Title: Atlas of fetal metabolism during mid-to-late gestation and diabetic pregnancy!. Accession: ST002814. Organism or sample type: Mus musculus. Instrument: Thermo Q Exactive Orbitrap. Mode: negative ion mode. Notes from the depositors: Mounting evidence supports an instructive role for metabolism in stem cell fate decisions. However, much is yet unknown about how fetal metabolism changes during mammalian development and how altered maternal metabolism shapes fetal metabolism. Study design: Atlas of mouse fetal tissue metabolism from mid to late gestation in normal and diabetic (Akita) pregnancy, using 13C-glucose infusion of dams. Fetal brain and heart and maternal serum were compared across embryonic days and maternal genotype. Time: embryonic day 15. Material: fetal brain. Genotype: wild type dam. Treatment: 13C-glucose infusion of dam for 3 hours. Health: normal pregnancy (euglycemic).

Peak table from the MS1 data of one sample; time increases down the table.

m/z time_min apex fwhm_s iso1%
99.041 16.74 2.6e4 21 -
141.021 16.74 2.4e4 17 -
100.995 16.80 1.6e5 27 -
100.973 16.80 1.4e5 41 -
187.933 16.80 1.3e5 20 -
472.807 16.80 1.2e5 14 -
538.779 16.80 1.2e5 13 -
100.958 16.80 9.1e4 34 -
372.877 16.80 5.7e4 13 -
368.841 16.80 4.7e4 14 -
204.943 16.80 4.4e4 14 -
253.906 16.80 3.4e4 14 -
156.907 16.80 3.3e4 20 -
166.979 16.80 2.6e4 17 -
144.993 16.80 2.4e4 28 -
166.935 16.80 2.1e4 21 -
222.923 16.85 1.7e5 38 -
116.971 16.85 1.5e5 20 -
178.933 16.85 1.4e5 20 -
426.807 16.85 9.1e4 13 -
388.851 16.85 9.0e4 14 -
328.849 16.85 8.1e4 14 -
384.815 16.85 6.6e4 13 -
82.973 16.85 6.2e4 34 -
266.913 16.85 5.9e4 20 -
72.960 16.85 4.2e4 34 -
344.861 16.85 4.2e4 14 -
138.896 16.85 4.0e4 34 -
184.986 16.85 2.5e4 48 -
464.763 16.91 2.2e5 13 -
161.956 16.91 1.7e5 31 -
404.825 16.91 1.6e5 24 -
244.931 16.91 1.2e5 31 -
564.718 16.91 1.1e5 13 -
160.924 16.91 8.2e4 17 -
466.760 16.91 7.9e4 13 -
586.701 16.91 6.5e4 13 -
158.949 16.91 6.5e4 35 -
602.675 16.91 6.1e4 42 -
216.930 16.91 6.0e4 35 -
664.674 16.91 5.8e4 10 -
269.880 16.91 5.2e4 20 -
360.835 16.91 5.1e4 21 -
306.867 16.91 5.0e4 20 -
406.823 16.91 4.2e4 17 -
444.779 16.91 3.8e4 35 -
366.869 16.91 3.7e4 24 -
520.728 16.91 3.6e4 42 -
163.935 16.91 3.4e4 31 -
626.719 16.91 2.5e4 38 -
480.736 16.97 2.1e5 42 -
238.897 16.97 1.9e5 28 -
442.781 16.97 1.3e5 38 -
344.822 16.97 1.2e5 28 -
580.693 16.97 9.8e4 45 -
72.974 16.97 8.7e4 24 -
482.734 16.97 8.0e4 45 -
504.781 16.97 7.4e4 21 -
542.737 16.97 7.1e4 24 -
203.907 16.97 6.8e4 31 -
284.885 16.97 6.1e4 31 -
400.789 16.97 5.9e4 31 -
582.691 16.97 5.0e4 41 -
116.950 16.97 4.9e4 31 -
618.648 16.97 4.8e4 41 -
138.983 16.97 4.6e4 31 -
182.996 16.97 4.5e4 58 -
680.649 16.97 4.4e4 45 -
240.895 16.97 3.1e4 24 -
224.883 16.97 2.9e4 24 -
604.737 16.97 2.9e4 35 -
180.951 16.97 2.8e4 20 -
550.723 16.97 2.6e4 35 -
287.851 16.97 2.5e4 17 -
95.974 16.97 2.4e4 13 -
226.953 16.97 1.8e4 28 -
458.755 17.02 2.1e5 31 -
116.954 17.02 1.9e5 24 -
414.765 17.02 1.9e5 38 -
116.955 17.02 1.8e5 21 -
382.843 17.02 1.5e5 24 -
520.755 17.02 1.3e5 35 -
558.711 17.02 1.1e5 45 24
116.975 17.02 9.3e4 34 -
116.940 17.02 9.2e4 28 -
182.937 17.02 9.0e4 41 -
98.947 17.02 8.7e4 24 -
72.975 17.02 8.6e4 28 -
160.941 17.02 8.3e4 28 -
160.893 17.02 8.1e4 28 -
198.873 17.02 7.6e4 17 -
232.904 17.02 7.5e4 45 -
460.753 17.02 7.4e4 27 -
160.942 17.02 6.8e4 35 -
119.000 17.02 6.5e4 28 -
522.753 17.02 6.0e4 31 -
198.895 17.02 5.8e4 24 -
138.923 17.02 5.7e4 24 -
154.893 17.02 5.6e4 13 -
642.693 17.02 5.4e4 41 -
198.832 17.02 5.3e4 24 -
100.963 17.02 5.2e4 38 -
376.809 17.02 5.0e4 28 -
141.953 17.02 4.4e4 31 -
158.910 17.02 4.2e4 17 -
220.926 17.02 3.9e4 21 -
660.665 17.02 3.7e4 38 -
160.975 17.02 3.5e4 24 -
236.765 17.02 3.5e4 27 -
74.973 17.02 3.3e4 28 -
130.974 17.02 3.2e4 27 -
72.977 17.02 3.1e4 31 -
160.919 17.02 3.1e4 24 -
384.841 17.02 3.0e4 24 -
620.647 17.02 2.8e4 28 -
134.924 17.02 2.7e4 41 -
114.979 17.02 2.7e4 38 -
720.667 17.02 2.4e4 38 -
139.956 17.02 2.4e4 28 -
378.768 17.02 2.2e4 21 -
118.942 17.02 2.1e4 13 -
139.930 17.02 2.1e4 21 -
385.809 17.02 2.0e4 17 -
160.934 17.02 1.9e4 31 -
720.602 17.02 1.8e4 52 -
177.930 17.08 2.1e5 24 -
438.771 17.08 2.0e5 24 -
141.972 17.08 2.0e5 31 -
536.728 17.08 1.7e5 24 -
242.894 17.08 1.7e5 28 -
496.710 17.08 1.6e5 55 -
474.729 17.08 1.6e5 24 -
115.974 17.08 1.6e5 28 -
376.770 17.08 1.4e5 24 -
256.869 17.08 1.4e5 24 -
422.797 17.08 1.3e5 24 -
360.861 17.08 1.2e5 21 -
240.857 17.08 1.1e5 24 -
156.938 17.08 1.0e5 84 -
134.969 17.08 1.0e5 31 -
400.815 17.08 1.0e5 21 -
430.739 17.08 8.9e4 27 -
182.991 17.08 8.7e4 48 -
194.948 17.08 8.1e4 59 -
476.727 17.08 8.1e4 21 -
174.923 17.08 8.0e4 24 -
512.684 17.08 7.9e4 55 -
658.667 17.08 7.9e4 31 -
285.853 17.08 7.8e4 28 -
498.773 17.08 7.5e4 17 -
159.964 17.08 7.4e4 21 -
301.827 17.08 7.4e4 21 -
159.005 17.08 7.3e4 35 -
636.685 17.08 7.2e4 24 -
538.726 17.08 7.0e4 21 -
498.709 17.08 6.9e4 52 -
620.711 17.08 6.3e4 38 -
184.934 17.08 6.1e4 34 -
416.763 17.08 5.9e4 49 -
674.641 17.08 5.6e4 17 -
179.910 17.08 5.5e4 21 -
202.901 17.08 5.2e4 24 -
392.783 17.08 4.4e4 24 -
266.010 17.08 4.4e4 91 -
97.964 17.08 4.3e4 31 -
150.958 17.08 4.3e4 66 -
696.622 17.08 4.1e4 45 -
432.736 17.08 4.0e4 24 -
622.709 17.08 3.8e4 28 -
440.769 17.08 3.7e4 21 -
612.640 17.08 3.6e4 24 -
244.893 17.08 3.3e4 17 -
280.849 17.08 3.2e4 17 -
401.783 17.08 3.1e4 24 -
362.859 17.08 2.9e4 17 -
220.798 17.08 2.8e4 24 -
158.936 17.08 2.8e4 35 -
576.682 17.08 2.8e4 28 -
118.971 17.08 2.7e4 21 -
276.895 17.08 2.4e4 27 -
834.534 17.08 2.3e4 38 -
118.991 17.08 2.2e4 27 -
240.863 17.08 2.1e4 17 -
125.959 17.08 1.8e4 59 -
796.580 17.08 1.8e4 45 -
540.727 17.08 1.6e4 45 -
97.982 17.14 1.5e5 31 -
172.916 17.14 1.3e5 88 -
574.685 17.14 7.4e4 24 -
161.003 17.14 7.4e4 14 -
116.965 17.14 6.6e4 24 -
198.913 17.14 6.3e4 24 -
116.942 17.14 6.3e4 31 -
340.813 17.14 5.7e4 21 -
72.952 17.14 5.6e4 21 -
236.873 17.14 5.5e4 24 -
202.917 17.14 5.1e4 48 -
638.683 17.14 4.5e4 21 -
176.938 17.14 4.2e4 38 -
182.909 17.14 4.0e4 24 -
